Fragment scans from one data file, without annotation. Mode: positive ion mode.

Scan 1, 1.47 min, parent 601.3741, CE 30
89.0594=29 | 229.1269=100 | 592.9246=16 | 601.3733=11

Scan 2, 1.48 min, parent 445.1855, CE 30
119.0855=92 | 149.0602=22 | 229.1297=100

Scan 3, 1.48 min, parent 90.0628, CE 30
72.0807=100

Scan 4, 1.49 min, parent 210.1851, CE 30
56.0495=10 | 210.1852=100

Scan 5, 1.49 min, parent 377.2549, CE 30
89.0595=47 | 195.1225=100 | 229.1338=78 | 291.1953=49

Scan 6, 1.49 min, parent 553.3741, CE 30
89.0596=52 | 133.0860=22 | 229.1333=100 | 544.8621=27 | 553.3748=38

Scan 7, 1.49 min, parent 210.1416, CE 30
210.1104=100 | 210.1594=9 | 210.1854=35 | 210.2049=6

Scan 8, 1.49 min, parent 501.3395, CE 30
229.1215=11 | 229.1344=13 | 501.3394=100

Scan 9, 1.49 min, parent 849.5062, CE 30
105.0699=21 | 229.1195=10 | 229.1298=22 | 229.1350=33 | 385.2737=26 | 831.4974=13 | 849.5087=100

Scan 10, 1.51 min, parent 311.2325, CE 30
57.0699=28 | 59.0492=40 | 89.0595=61 | 135.0442=40 | 161.0961=38 | 209.1171=100 | 229.1213=57 | 229.1298=90 | 229.1376=76 | 237.1122=72 | 255.1228=48 | 293.1741=28 | 311.2345=46

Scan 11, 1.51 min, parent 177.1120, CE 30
45.0334=100 | 89.0596=57 | 149.0232=46 | 177.1125=93

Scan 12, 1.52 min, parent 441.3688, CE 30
57.0698=34 | 229.1294=100 | 441.3683=70

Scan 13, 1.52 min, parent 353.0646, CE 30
229.1331=100 | 353.0603=59

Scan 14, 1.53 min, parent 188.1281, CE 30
170.1175=100

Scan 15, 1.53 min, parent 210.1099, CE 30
192.1018=3 | 210.1101=100

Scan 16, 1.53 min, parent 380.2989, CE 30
195.1228=14 | 229.1265=100 | 346.2463=17 | 363.3102=9 | 380.2986=17

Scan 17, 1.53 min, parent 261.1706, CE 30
221.1521=100 | 229.1298=59 | 261.1707=25

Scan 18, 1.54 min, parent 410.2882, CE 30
81.0698=50 | 229.1296=100 | 410.2914=37

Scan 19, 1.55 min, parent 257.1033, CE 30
93.0117=100 | 175.0901=67 | 212.2012=59 | 229.1304=50 | 257.1028=98

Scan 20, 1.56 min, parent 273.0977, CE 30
229.1263=100

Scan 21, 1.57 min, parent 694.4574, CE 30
89.0596=33 | 133.0860=18 | 229.1229=64 | 229.1390=39 | 677.4299=18 | 694.4570=100

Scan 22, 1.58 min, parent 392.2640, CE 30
149.0232=52 | 203.1278=51 | 229.1223=100 | 229.1386=77

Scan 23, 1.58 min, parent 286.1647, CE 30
86.0598=54 | 100.0757=22 | 168.1381=57 | 241.2347=31 | 286.1644=100

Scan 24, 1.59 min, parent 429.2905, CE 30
89.0595=96 | 133.0861=52 | 229.1237=100 | 229.1396=39 | 412.2659=55

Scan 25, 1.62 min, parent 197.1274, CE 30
45.0335=69 | 89.0597=77 | 197.1285=100

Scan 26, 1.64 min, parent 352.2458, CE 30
229.1184=3 | 229.1299=19 | 229.1344=16 | 352.2456=100

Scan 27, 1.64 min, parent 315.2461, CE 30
229.1283=100 | 238.2165=43 | 315.2468=88

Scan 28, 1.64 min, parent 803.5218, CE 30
229.1218=17 | 229.1373=18 | 339.2891=72 | 385.2746=20 | 785.5117=38 | 803.5216=100

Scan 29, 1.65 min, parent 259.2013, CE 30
81.0698=28 | 95.0853=66 | 161.1327=40 | 179.1430=26 | 197.1535=26 | 215.1645=48 | 225.1482=49 | 229.1242=100 | 229.1400=35 | 241.1327=45 | 259.2017=94

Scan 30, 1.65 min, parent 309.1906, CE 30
59.0491=36 | 117.0545=24 | 131.0706=12 | 229.1297=100
